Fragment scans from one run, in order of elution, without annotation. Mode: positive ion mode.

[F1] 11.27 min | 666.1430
99.0818; 0.22
117.0924; 0.62
157.1050; 0.23
157.1237; 0.21
175.1339; 0.49
186.1236; 0.29
233.1743; 0.22
244.1682; 0.18
313.1979; 0.29
331.2102; 0.27
342.2233; 0.18
351.2252; 0.33
371.2443; 0.29
380.2478; 0.52
380.7510; 0.25
389.2519; 0.79
390.2565; 0.18
409.2687; 0.68
409.7726; 0.22
429.2806; 0.21
438.2891; 0.59
438.7939; 0.22
447.2954; 1.00
448.2984; 0.24
467.3114; 0.55
467.8137; 0.32
496.3326; 0.47
496.8318; 0.17
505.3369; 0.81
506.3416; 0.28
525.3566; 0.25
525.8561; 0.22
563.3792; 0.63
564.3849; 0.24
621.4218; 0.86
622.4308; 0.30

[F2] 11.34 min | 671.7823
174.0715; 0.05
621.4230; 0.05
667.7958; 0.14
668.1287; 1.00
668.4645; 0.67
668.7982; 0.42
669.1312; 0.12

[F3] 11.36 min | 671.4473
667.4586; 0.07
667.7938; 0.70
668.1293; 1.00
668.4638; 0.64
668.7958; 0.21
669.1329; 0.09

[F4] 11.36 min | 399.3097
115.9649; 0.19
116.9727; 0.19
147.1175; 0.14
191.1440; 0.09
246.0912; 0.07
248.0732; 0.10
250.0627; 0.05
264.1024; 0.08
271.1095; 0.06
344.6642; 0.09
352.6802; 0.34
353.1833; 0.13
353.6768; 0.16
354.1732; 0.05
399.3109; 1.00

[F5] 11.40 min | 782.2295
99.0797; 0.41
108.0851; 0.47
117.0913; 0.94
157.1202; 0.31
175.1346; 0.82
186.1265; 0.73
215.1474; 0.45
233.1735; 0.37
244.1650; 0.39
313.1997; 0.52
351.2278; 0.35
380.2470; 0.48
389.2532; 0.52
409.2692; 0.78
409.7699; 0.33
438.2891; 0.78
438.7908; 0.87
447.2950; 0.84
467.3090; 1.00
467.8145; 0.62
496.3317; 0.86
496.8354; 0.55
505.3433; 0.57
506.3386; 0.34
525.3518; 0.61
526.3538; 0.35
554.3763; 0.79
554.8745; 0.49
563.3777; 0.63
583.3982; 0.47
612.9184; 0.33
621.4201; 0.67
641.4357; 0.33
679.4711; 0.73
737.5084; 0.70
738.5077; 0.47

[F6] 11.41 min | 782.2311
99.0800; 0.31
117.0923; 0.65
157.1062; 0.24
157.1241; 0.34
175.1319; 0.61
186.1250; 0.34
215.1453; 0.23
233.1751; 0.29
273.1841; 0.24
313.1966; 0.46
342.2216; 0.25
371.2409; 0.25
380.2423; 0.32
389.2490; 0.57
409.2669; 0.64
409.7673; 0.41
438.2932; 0.81
438.7945; 0.57
447.2933; 0.54
467.3113; 1.00
467.8102; 0.38
496.3311; 0.86
496.8427; 0.28
505.3398; 0.58
525.3540; 0.62
525.8593; 0.26
526.3573; 0.25
554.3734; 0.56
563.3823; 0.52
583.3984; 0.64
583.8983; 0.38
612.4158; 0.39
621.4197; 0.44
622.4206; 0.23
679.4638; 0.68
737.5020; 0.47

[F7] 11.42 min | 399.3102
115.9652; 0.22
116.9727; 0.12
117.9614; 0.09
133.9728; 0.10
135.9717; 0.05
201.0141; 0.05
352.6807; 0.08
373.9602; 0.05
399.3093; 1.00

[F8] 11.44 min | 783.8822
87.0451; 0.04
99.0799; 0.03
117.0907; 0.05
157.1250; 0.03
175.1336; 0.05
186.1259; 0.05
215.1455; 0.04
233.1765; 0.03
244.1661; 0.05
351.2250; 0.05
380.2477; 0.04
380.7490; 0.04
389.2516; 0.06
409.2711; 0.10
438.2910; 0.07
438.7961; 0.04
447.2983; 0.07
467.3108; 0.10
467.8155; 0.06
496.3314; 0.14
496.8413; 0.03
505.3340; 0.04
525.3547; 0.11
525.8602; 0.04
554.3763; 0.07
554.8768; 0.08
563.3837; 0.04
583.3973; 0.04
583.9018; 0.03
612.4224; 0.05
612.9190; 0.04
621.4243; 0.04
641.4421; 0.03
679.4611; 0.06
737.4952; 0.05
783.8801; 1.00

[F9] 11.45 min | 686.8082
99.0788; 0.03
117.0922; 0.06
133.9771; 0.02
157.1203; 0.04
175.1329; 0.02
186.1240; 0.03
232.1149; 0.02
261.1379; 0.02
282.2811; 0.05
300.2891; 0.03
313.1903; 0.03
351.2265; 0.04
371.2387; 0.04
380.2484; 0.05
389.2494; 0.05
390.2577; 0.03
409.2725; 0.08
438.2893; 0.09
445.2779; 0.04
447.2924; 0.08
448.2980; 0.02
467.3098; 0.08
467.8139; 0.03
496.3322; 0.05
505.3391; 0.06
525.3642; 0.07
554.3724; 0.02
563.3829; 0.06
564.3834; 0.03
621.4175; 0.06
622.4080; 0.02
666.6509; 0.07
667.4677; 0.03
679.4668; 0.07
680.4680; 0.05
686.8079; 1.00

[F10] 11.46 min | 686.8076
99.0818; 0.03
115.0761; 0.04
117.0917; 0.04
157.1057; 0.03
175.1342; 0.04
186.1246; 0.04
233.1742; 0.02
282.2807; 0.05
313.1953; 0.02
331.2106; 0.02
351.7333; 0.02
380.2471; 0.03
387.2363; 0.02
389.2549; 0.06
409.2721; 0.05
409.7725; 0.02
437.2844; 0.03
438.2897; 0.06
445.2819; 0.02
447.2941; 0.08
448.2994; 0.03
467.3154; 0.05
467.8166; 0.03
496.3360; 0.05
503.3180; 0.02
505.3351; 0.05
525.3674; 0.03
545.3677; 0.02
563.3775; 0.05
621.4205; 0.06
622.4215; 0.02
666.6396; 0.04
679.4637; 0.09
680.4739; 0.02
686.8062; 1.00

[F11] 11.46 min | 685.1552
115.0764; 0.42
117.0922; 0.70
157.1210; 0.42
175.1328; 0.49
186.1252; 0.24
215.1486; 0.33
233.1759; 0.48
282.2778; 0.47
313.2028; 0.52
351.2268; 0.53
380.2480; 0.61
389.2517; 0.79
408.2622; 0.28
409.2677; 0.78
409.7793; 0.27
438.2925; 0.78
438.7906; 0.39
445.2805; 0.26
447.2949; 0.81
467.3142; 0.60
467.8140; 0.24
496.3319; 0.99
496.8347; 0.61
503.3191; 0.27
505.3350; 0.85
506.3436; 0.45
525.3533; 0.35
525.8594; 0.26
554.8812; 0.25
563.3770; 0.82
621.4150; 0.53
666.6440; 0.47
667.6494; 0.25
677.4494; 0.33
679.4652; 1.00
680.4592; 0.27

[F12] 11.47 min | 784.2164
99.0817; 0.05
117.0915; 0.11
157.1047; 0.07
175.1337; 0.05
186.1242; 0.06
233.1750; 0.06
244.1702; 0.05
371.2420; 0.04
380.2466; 0.09
380.7487; 0.06
389.2515; 0.09
409.2672; 0.18
409.7686; 0.06
438.2877; 0.09
438.7941; 0.09
447.2943; 0.09
467.3105; 0.19
467.8130; 0.08
496.3333; 0.10
496.8353; 0.13
505.3367; 0.08
525.3531; 0.08
525.8547; 0.08
554.3723; 0.09
554.8773; 0.07
563.3833; 0.07
583.3969; 0.07
583.8869; 0.04
612.4177; 0.06
612.9182; 0.04
621.4232; 0.09
641.4327; 0.05
679.4673; 0.09
737.5064; 0.09
738.5121; 0.04
784.2148; 1.00

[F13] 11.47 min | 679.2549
115.9654; 0.04
117.0913; 0.10
175.1346; 0.05
186.1241; 0.06
337.1057; 0.51
338.1087; 0.14
365.1380; 1.00
366.1412; 0.18
367.1442; 0.04
371.2408; 0.04
387.2366; 0.06
389.2521; 0.09
409.2682; 0.08
437.2806; 0.04
438.2897; 0.07
438.7936; 0.04
447.2954; 0.07
467.3175; 0.04
496.3319; 0.06
505.3391; 0.07
563.3752; 0.07
663.4565; 0.05
676.7922; 0.18
677.1286; 0.15
677.4561; 0.13

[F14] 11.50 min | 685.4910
81.0337; 0.24
99.0818; 0.23
115.0767; 0.28
117.0916; 0.91
157.1042; 0.34
157.1246; 0.28
175.1335; 0.57
186.1255; 0.34
233.1762; 0.43
313.2015; 0.26
351.2253; 0.24
371.2400; 0.33
380.2480; 0.66
380.7521; 0.23
389.2520; 0.82
390.2581; 0.23
409.2692; 0.93
409.7727; 0.38
429.2824; 0.23
438.2888; 1.00
438.7926; 0.36
447.2939; 0.99
448.2989; 0.30
467.3126; 0.70
467.8177; 0.45
496.3353; 0.56
496.8352; 0.35
505.3380; 0.80
525.3552; 0.44
554.3707; 0.23
554.8797; 0.31
563.3815; 0.69
621.4178; 0.76
622.4286; 0.28
679.4639; 0.77
680.4763; 0.40

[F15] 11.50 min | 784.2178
117.0918; 0.07
157.1042; 0.04
157.1218; 0.05
175.1336; 0.07
186.1246; 0.08
233.1760; 0.05
351.2267; 0.04
371.2441; 0.04
380.2477; 0.08
389.2544; 0.06
409.2706; 0.11
409.7743; 0.08
429.2882; 0.04
438.2903; 0.19
438.7914; 0.08
447.2974; 0.10
467.3123; 0.14
467.8112; 0.07
496.3323; 0.12
496.8340; 0.08
505.3371; 0.08
525.3550; 0.12
525.8593; 0.08
554.3776; 0.08
554.8717; 0.06
563.3792; 0.06
583.3947; 0.06
583.8971; 0.05
612.4162; 0.04
612.9165; 0.07
621.4202; 0.07
679.4661; 0.09
680.4696; 0.05
737.5095; 0.12
738.5118; 0.04
784.2164; 1.00

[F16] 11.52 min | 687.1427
99.0809; 0.03
115.0757; 0.01
117.0915; 0.04
157.1051; 0.02
175.1337; 0.02
186.1252; 0.02
233.1748; 0.02
313.2006; 0.01
342.2227; 0.01
351.2267; 0.03
371.2448; 0.02
380.2483; 0.04
389.2514; 0.04
409.2676; 0.05
409.7708; 0.03
438.2906; 0.06
438.7928; 0.03
447.2948; 0.07
448.3006; 0.02
467.3113; 0.07
467.8142; 0.03
496.3346; 0.04
496.8365; 0.02
505.3384; 0.05
525.3557; 0.03
525.8569; 0.03
554.3731; 0.02
554.8808; 0.01
563.3793; 0.04
583.3956; 0.02
621.4229; 0.05
622.4285; 0.02
679.4642; 0.05
680.4623; 0.02
685.4390; 0.03
687.1425; 1.00

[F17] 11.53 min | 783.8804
115.0761; 0.03
117.0909; 0.04
175.1330; 0.04
186.1252; 0.04
215.1460; 0.02
233.1735; 0.03
313.2039; 0.03
331.2118; 0.03
351.2278; 0.04
371.2424; 0.02
380.2457; 0.05
389.2531; 0.05
409.2690; 0.08
438.2907; 0.11
438.7947; 0.04
447.2952; 0.06
467.3105; 0.12
467.8145; 0.04
496.3353; 0.08
496.8361; 0.05
505.3343; 0.05
525.3543; 0.07
525.8539; 0.04
554.3734; 0.04
554.8742; 0.03
563.3799; 0.04
583.3986; 0.04
612.4189; 0.03
612.9235; 0.03
621.4202; 0.05
622.4244; 0.03
641.4337; 0.03
679.4692; 0.06
737.5127; 0.07
738.5090; 0.03
783.8812; 1.00

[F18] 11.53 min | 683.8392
99.0816; 0.30
115.0755; 0.23
117.0908; 0.48
157.1048; 0.33
157.1213; 0.29
175.1329; 0.55
186.1250; 0.42
233.1749; 0.43
313.1979; 0.27
331.2087; 0.24
351.2310; 0.29
365.1358; 0.23
371.2413; 0.32
380.2481; 0.72
380.7485; 0.22
389.2527; 0.68
409.2698; 0.79
409.7731; 0.31
429.2823; 0.24
438.2922; 0.69
438.7923; 0.50
447.2948; 0.91
467.3111; 0.98
467.8137; 0.49
496.3334; 0.50
496.8394; 0.37
505.3373; 1.00
506.3393; 0.23
525.3550; 0.45
554.3729; 0.29
563.3767; 0.70
564.3811; 0.26
621.4251; 0.56
622.4276; 0.26
679.4628; 0.81
680.4631; 0.40

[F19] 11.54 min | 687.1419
99.0818; 0.01
117.0922; 0.04
157.1060; 0.02
175.1342; 0.03
186.1236; 0.02
313.1996; 0.02
331.2084; 0.02
351.2290; 0.02
371.2385; 0.02
380.2493; 0.04
380.7511; 0.02
389.2499; 0.04
409.2695; 0.06
409.7699; 0.02
438.2906; 0.07
438.7917; 0.03
447.2933; 0.08
448.2976; 0.02
467.3121; 0.06
467.8138; 0.03
496.3305; 0.05
496.8333; 0.02
505.3367; 0.05
506.3419; 0.02
525.3517; 0.03
525.8539; 0.01
554.3743; 0.02
554.8784; 0.01
563.3789; 0.05
564.3846; 0.02
621.4197; 0.05
622.4265; 0.01
679.4658; 0.06
680.4660; 0.02
685.4382; 0.02
687.1428; 1.00

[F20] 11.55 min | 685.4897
99.0810; 0.30
117.0914; 0.84
157.1047; 0.34
175.1329; 0.48
186.1242; 0.39
215.1466; 0.32
233.1749; 0.43
273.1876; 0.25
313.1978; 0.37
331.2134; 0.26
351.2285; 0.35
371.2430; 0.34
380.2453; 0.67
380.7485; 0.25
389.2529; 0.75
400.2621; 0.26
409.2716; 0.70
409.7738; 0.41
438.2899; 0.96
438.7935; 0.47
447.2947; 1.00
448.3008; 0.24
467.3110; 0.98
467.8133; 0.38
496.3316; 0.58
496.8340; 0.38
505.3390; 0.81
506.3419; 0.26
525.3553; 0.49
525.8559; 0.36
554.3776; 0.33
563.3802; 0.92
621.4225; 0.82
622.4217; 0.27
679.4655; 0.86
680.4714; 0.35

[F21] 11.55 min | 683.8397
117.0922; 0.79
157.1043; 0.29
157.1248; 0.27
175.1333; 0.48
186.1251; 0.42
215.1462; 0.26
233.1753; 0.30
244.1669; 0.23
313.1999; 0.45
331.2102; 0.23
351.2274; 0.42
371.2403; 0.24
380.2495; 0.51
380.7516; 0.42
389.2520; 0.77
409.2691; 0.92
409.7686; 0.43
438.2911; 0.95
438.7924; 0.34
447.2935; 0.89
448.2981; 0.24
467.3101; 1.00
467.8138; 0.51
496.3322; 0.71
496.8370; 0.35
505.3362; 0.75
506.3445; 0.24
525.3528; 0.51
525.8605; 0.29
554.3748; 0.41
563.3813; 0.68
564.3841; 0.26
621.4184; 0.71
622.4223; 0.29
679.4650; 0.86
680.4649; 0.38

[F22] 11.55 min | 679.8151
87.0449; 0.08
108.0872; 0.09
115.0758; 0.08
117.0919; 0.19
137.1072; 0.07
157.1231; 0.08
175.1344; 0.17
186.1247; 0.13
233.1752; 0.10
313.1980; 0.08
331.2097; 0.06
337.1063; 0.53
338.1089; 0.10
351.2262; 0.06
365.1369; 1.00
366.1410; 0.21
371.2401; 0.09
380.2468; 0.10
389.2548; 0.20
390.2532; 0.07
409.2688; 0.22
409.7712; 0.14
438.2926; 0.20
438.7919; 0.09
447.2966; 0.32
448.2956; 0.08
467.3116; 0.11
467.8109; 0.07
496.3293; 0.16
496.8360; 0.09
505.3347; 0.23
525.3541; 0.16
563.3793; 0.16
583.3994; 0.06
621.4221; 0.18
677.4624; 0.06

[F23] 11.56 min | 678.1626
115.0756; 0.05
117.0911; 0.19
157.1033; 0.10
157.1239; 0.06
175.1335; 0.19
186.1242; 0.05
233.1744; 0.09
273.1887; 0.06
313.1994; 0.08
337.1072; 0.58
338.1107; 0.12
342.2280; 0.04
351.2255; 0.04
365.1368; 1.00
366.1396; 0.17
371.2421; 0.09
380.2458; 0.13
389.2502; 0.19
409.2664; 0.17
409.7693; 0.10
438.2895; 0.15
438.7885; 0.11
447.2973; 0.17
467.3124; 0.18
467.8096; 0.12
496.3350; 0.16
496.8335; 0.06
505.3370; 0.16
525.3564; 0.11
554.3710; 0.11
554.8820; 0.06
563.3795; 0.15
564.3762; 0.05
583.3939; 0.06
583.9004; 0.05
621.4219; 0.12

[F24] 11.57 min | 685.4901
99.0815; 0.23
115.0752; 0.19
117.0916; 0.75
157.1056; 0.22
157.1223; 0.32
175.1331; 0.37
186.1245; 0.42
233.1755; 0.20
313.1992; 0.33
342.2225; 0.20
351.2264; 0.30
371.2415; 0.23
380.2484; 0.57
380.7537; 0.28
389.2515; 0.93
409.2690; 0.67
409.7728; 0.30
429.2848; 0.19
438.2905; 0.93
438.7930; 0.36
447.2925; 1.00
467.3108; 0.81
467.8131; 0.39
496.3321; 0.60
496.8374; 0.35
505.3358; 0.83
506.3424; 0.23
525.3537; 0.55
525.8541; 0.24
554.3751; 0.26
563.3785; 0.67
564.3861; 0.25
621.4221; 0.80
622.4270; 0.21
679.4660; 0.89
680.4688; 0.32

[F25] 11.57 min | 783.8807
115.0757; 0.02
117.0919; 0.05
157.1038; 0.03
157.1234; 0.04
175.1339; 0.04
186.1259; 0.04
215.1468; 0.03
233.1764; 0.04
273.1864; 0.03
313.2014; 0.03
380.2477; 0.06
389.2530; 0.06
409.2687; 0.08
409.7688; 0.03
438.2916; 0.08
438.7922; 0.05
447.2930; 0.07
467.3133; 0.09
467.8159; 0.05
496.3341; 0.08
496.8341; 0.05
505.3344; 0.05
525.3533; 0.08
525.8580; 0.03
554.3722; 0.06
554.8810; 0.03
563.3813; 0.04
583.4001; 0.07
583.8958; 0.04
612.4184; 0.04
612.9125; 0.03
621.4225; 0.05
641.4400; 0.03
679.4650; 0.06
737.5065; 0.06
783.8804; 1.00

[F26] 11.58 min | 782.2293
117.0910; 0.66
157.1053; 0.33
157.1226; 0.44
175.1330; 0.48
186.1236; 0.45
233.1737; 0.41
273.1886; 0.29
342.2231; 0.23
351.2257; 0.27
380.2485; 0.46
380.7468; 0.22
389.2507; 0.52
409.2690; 0.62
409.7719; 0.28
438.2914; 0.97
438.7917; 0.58
447.2953; 0.62
467.3117; 1.00
467.8158; 0.39
496.3327; 0.98
496.8371; 0.61
505.3362; 0.68
525.3564; 0.73
525.8542; 0.36
554.3774; 0.66
554.8794; 0.43
555.3790; 0.30
563.3793; 0.42
564.3842; 0.22
583.3942; 0.51
583.8994; 0.41
612.9183; 0.29
621.4232; 0.54
679.4633; 0.67
737.5073; 0.48
738.5082; 0.24

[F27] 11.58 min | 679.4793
108.0849; 0.09
115.0747; 0.14
117.0913; 0.33
137.1060; 0.08
157.1218; 0.15
175.1328; 0.34
186.1254; 0.09
233.1752; 0.21
313.1966; 0.15
331.2130; 0.13
337.1070; 0.56
338.1075; 0.10
351.2249; 0.13
365.1364; 1.00
366.1421; 0.20
371.2398; 0.11
380.2491; 0.27
380.7536; 0.11
389.2504; 0.27
409.2697; 0.24
409.7655; 0.10
438.2876; 0.21
438.7945; 0.10
447.2937; 0.34
448.2990; 0.08
467.3103; 0.35
467.8127; 0.13
496.3324; 0.27
496.8347; 0.13
505.3376; 0.30
525.3546; 0.17
525.8635; 0.08
554.3774; 0.08
563.3785; 0.21
621.4220; 0.13
622.4271; 0.10

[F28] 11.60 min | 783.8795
99.0802; 0.03
115.0750; 0.03
117.0900; 0.06
157.1218; 0.03
175.1334; 0.06
186.1255; 0.04
273.1901; 0.03
351.2280; 0.04
380.2469; 0.05
380.7476; 0.03
389.2509; 0.05
409.2679; 0.09
409.7733; 0.04
438.2900; 0.09
438.7941; 0.05
447.2943; 0.05
467.3106; 0.10
467.8157; 0.05
496.3333; 0.09
496.8340; 0.05
505.3359; 0.05
525.3553; 0.11
525.8539; 0.05
526.3541; 0.02
554.3738; 0.05
554.8772; 0.04
563.3751; 0.05
583.3954; 0.05
583.8973; 0.03
612.4205; 0.04
612.9175; 0.02
621.4190; 0.05
679.4614; 0.07
737.5080; 0.05
738.5103; 0.03
783.8800; 1.00

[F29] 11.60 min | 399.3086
115.9646; 0.15
116.9739; 0.07
117.9595; 0.05
133.9730; 0.07
397.2163; 0.05
399.3105; 1.00

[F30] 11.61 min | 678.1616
87.0461; 0.05
108.0859; 0.07
115.0778; 0.06
117.0921; 0.21
157.1201; 0.08
175.1322; 0.14
186.1262; 0.11
233.1745; 0.06
313.1982; 0.10
331.2096; 0.06
337.1045; 0.47
338.1081; 0.11
351.2279; 0.13
365.1367; 1.00
366.1396; 0.17
380.2482; 0.19
389.2509; 0.18
409.2694; 0.20
409.7713; 0.11
438.2887; 0.24
438.7903; 0.11
447.2914; 0.23
448.2960; 0.09
467.3122; 0.25
467.8123; 0.16
496.3303; 0.17
496.8363; 0.07
505.3391; 0.17
525.3596; 0.13
525.8590; 0.10
554.3694; 0.10
554.8809; 0.07
563.3810; 0.15
583.3956; 0.09
612.4232; 0.06
621.4240; 0.12

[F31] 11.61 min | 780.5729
99.0817; 0.30
115.0756; 0.30
117.0911; 0.74
157.1204; 0.30
175.1336; 0.54
186.1242; 0.54
215.1466; 0.33
233.1776; 0.30
244.1658; 0.30
313.1994; 0.41
342.2207; 0.24
371.2455; 0.27
380.2484; 0.54
389.2527; 0.61
409.2679; 0.90
409.7706; 0.39
438.2898; 1.00
438.7945; 0.51
447.2921; 0.67
467.3134; 0.75
467.8127; 0.45
468.3145; 0.32
496.3325; 0.63
496.8361; 0.44
505.3367; 0.53
525.3524; 0.94
525.8561; 0.47
554.3727; 0.56
554.8809; 0.28
563.3779; 0.52
583.3950; 0.39
583.8945; 0.32
612.4179; 0.32
621.4177; 0.45
679.4644; 0.61
737.5046; 0.61

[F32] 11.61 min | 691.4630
203.0918; 0.05
232.1135; 0.05
307.1034; 0.04
679.4640; 0.06
687.1426; 0.09
687.4747; 0.15
687.8116; 1.00
688.1445; 0.76
688.4771; 0.38
688.8176; 0.06
691.4641; 0.06

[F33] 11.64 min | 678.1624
108.0880; 0.13
117.0915; 0.20
157.1052; 0.12
157.1208; 0.11
175.1325; 0.17
186.1257; 0.07
215.1454; 0.07
233.1757; 0.10
313.2011; 0.12
331.2162; 0.08
337.1063; 0.38
351.2289; 0.13
365.1374; 1.00
366.1412; 0.22
371.2426; 0.11
380.2469; 0.17
389.2516; 0.23
409.2665; 0.18
409.7705; 0.08
429.2835; 0.07
438.2909; 0.20
438.7958; 0.12
447.2961; 0.26
448.2994; 0.07
467.3105; 0.26
467.8105; 0.10
487.3354; 0.09
496.3303; 0.25
496.8357; 0.13
503.3217; 0.06
505.3378; 0.23
506.3404; 0.06
525.3519; 0.13
554.3763; 0.08
563.3820; 0.17
621.4242; 0.15

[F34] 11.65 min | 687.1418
99.0811; 0.01
117.0912; 0.03
157.1055; 0.01
157.1210; 0.02
175.1339; 0.02
186.1242; 0.02
233.1758; 0.02
313.2003; 0.02
331.2101; 0.02
342.2184; 0.01
351.2275; 0.02
371.2435; 0.02
380.2487; 0.04
380.7484; 0.02
389.2520; 0.04
409.2687; 0.05
409.7707; 0.03
438.2888; 0.04
438.7927; 0.02
447.2949; 0.05
448.2977; 0.02
467.3112; 0.06
467.8121; 0.03
496.3321; 0.04
496.8352; 0.02
505.3360; 0.05
525.3542; 0.03
525.8563; 0.02
554.3743; 0.02
563.3768; 0.03
564.3832; 0.01
583.3939; 0.01
621.4219; 0.04
679.4634; 0.05
680.4675; 0.02
687.1425; 1.00

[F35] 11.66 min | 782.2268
87.0456; 0.29
99.0830; 0.25
117.0909; 0.75
157.1222; 0.40
175.1329; 0.44
186.1266; 0.76
215.1451; 0.30
233.1754; 0.27
273.1819; 0.28
351.2263; 0.40
380.2486; 0.55
380.7505; 0.29
389.2519; 0.61
409.2698; 0.86
409.7690; 0.47
438.2915; 0.96
438.7922; 0.68
447.2933; 0.71
448.2970; 0.25
467.3117; 0.99
467.8130; 0.68
496.3328; 0.97
496.8343; 0.57
505.3371; 0.63
525.3538; 1.00
525.8555; 0.41
554.3761; 0.65
554.8797; 0.40
563.3751; 0.52
583.3962; 0.39
612.4120; 0.46
621.4194; 0.47
641.4349; 0.31
679.4656; 0.52
680.4628; 0.32
737.5077; 0.56

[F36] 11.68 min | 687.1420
117.0920; 0.03
157.1046; 0.02
175.1333; 0.02
186.1252; 0.02
233.1738; 0.01
313.1984; 0.02
331.2111; 0.01
342.2229; 0.01
371.2407; 0.02
380.2471; 0.03
380.7500; 0.01
389.2504; 0.04
409.2695; 0.05
409.7712; 0.02
429.2850; 0.01
438.2893; 0.05
438.7916; 0.02
447.2938; 0.05
448.2971; 0.01
467.3111; 0.04
467.8130; 0.02
496.3315; 0.04
496.8337; 0.02
505.3370; 0.04
506.3404; 0.01
525.3525; 0.02
525.8536; 0.02
554.3730; 0.02
554.8801; 0.01
563.3785; 0.04
564.3785; 0.01
621.4200; 0.05
622.4207; 0.01
679.4652; 0.05
680.4716; 0.02
687.1418; 1.00

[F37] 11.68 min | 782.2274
99.0818; 0.26
117.0911; 0.76
157.1054; 0.27
157.1224; 0.49
175.1340; 0.50
186.1247; 0.35
215.1463; 0.24
233.1750; 0.42
342.2203; 0.27
351.2236; 0.30
371.2441; 0.26
380.2465; 0.50
380.7515; 0.26
389.2537; 0.44
409.2710; 0.88
409.7693; 0.36
438.2906; 1.00
438.7915; 0.42
447.2950; 0.71
467.3121; 0.88
467.8126; 0.53
496.3344; 0.82
496.8312; 0.40
505.3340; 0.54
525.3533; 0.70
525.8553; 0.49
554.3769; 0.51
554.8762; 0.29
563.3773; 0.44
583.3969; 0.37
612.4167; 0.46
621.4206; 0.48
641.4404; 0.26
679.4674; 0.65
737.5092; 0.74
738.5052; 0.27

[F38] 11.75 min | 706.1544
115.0776; 0.03
117.0913; 0.07
337.1052; 0.03
365.1376; 0.71
366.1404; 0.18
389.2490; 0.04
408.2609; 0.03
409.2663; 0.06
409.7690; 0.06
438.2866; 0.06
445.2763; 0.04
447.2869; 0.06
467.3093; 0.08
467.8140; 0.05
496.3271; 0.04
496.8328; 0.05
505.3385; 0.03
563.3762; 0.05
621.4306; 0.04
677.4484; 0.04
679.4600; 0.05
686.8064; 0.07
687.1416; 0.08
687.4782; 0.04
687.8146; 0.04
706.1538; 1.00

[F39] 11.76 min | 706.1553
99.0820; 0.04
117.0905; 0.04
175.1334; 0.04
331.2065; 0.03
365.1367; 0.72
366.1412; 0.14
380.2431; 0.04
389.2563; 0.06
409.2689; 0.09
409.7741; 0.03
438.2873; 0.08
447.2950; 0.06
448.2987; 0.04
467.3139; 0.05
467.8152; 0.04
496.3341; 0.10
496.8393; 0.03
503.3231; 0.04
505.3368; 0.06
506.3389; 0.03
525.3555; 0.04
563.3776; 0.06
583.3914; 0.03
583.8922; 0.03
621.4192; 0.07
679.4635; 0.05
686.8120; 0.07
687.1406; 0.05
687.4733; 0.04
706.1558; 1.00

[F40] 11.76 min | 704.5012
99.0816; 0.06
115.0771; 0.06
117.0916; 0.11
157.1008; 0.06
157.1233; 0.06
175.1353; 0.06
233.1729; 0.05
313.2011; 0.07
331.2134; 0.06
342.2249; 0.06
351.2266; 0.05
365.1362; 1.00
366.1402; 0.14
371.2415; 0.06
380.2534; 0.07
380.7520; 0.05
387.2366; 0.06
389.2529; 0.12
409.2682; 0.13
438.2967; 0.12
438.7950; 0.08
447.2958; 0.13
467.3113; 0.10
467.8141; 0.07
487.3271; 0.06
496.3364; 0.05
505.3338; 0.12
525.3553; 0.10
554.3704; 0.09
554.8693; 0.05
583.3951; 0.05
621.4096; 0.11
622.4310; 0.05
679.4573; 0.10
680.4578; 0.06
687.1356; 0.05

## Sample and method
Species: Homo sapiens
Instrument: maXis
Preparation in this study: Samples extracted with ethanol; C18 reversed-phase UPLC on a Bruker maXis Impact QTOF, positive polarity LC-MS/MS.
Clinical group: healthy late preterm infant
Method: C18 RP-UPLC maXis Impact positive mode
Material: oral cavity swab
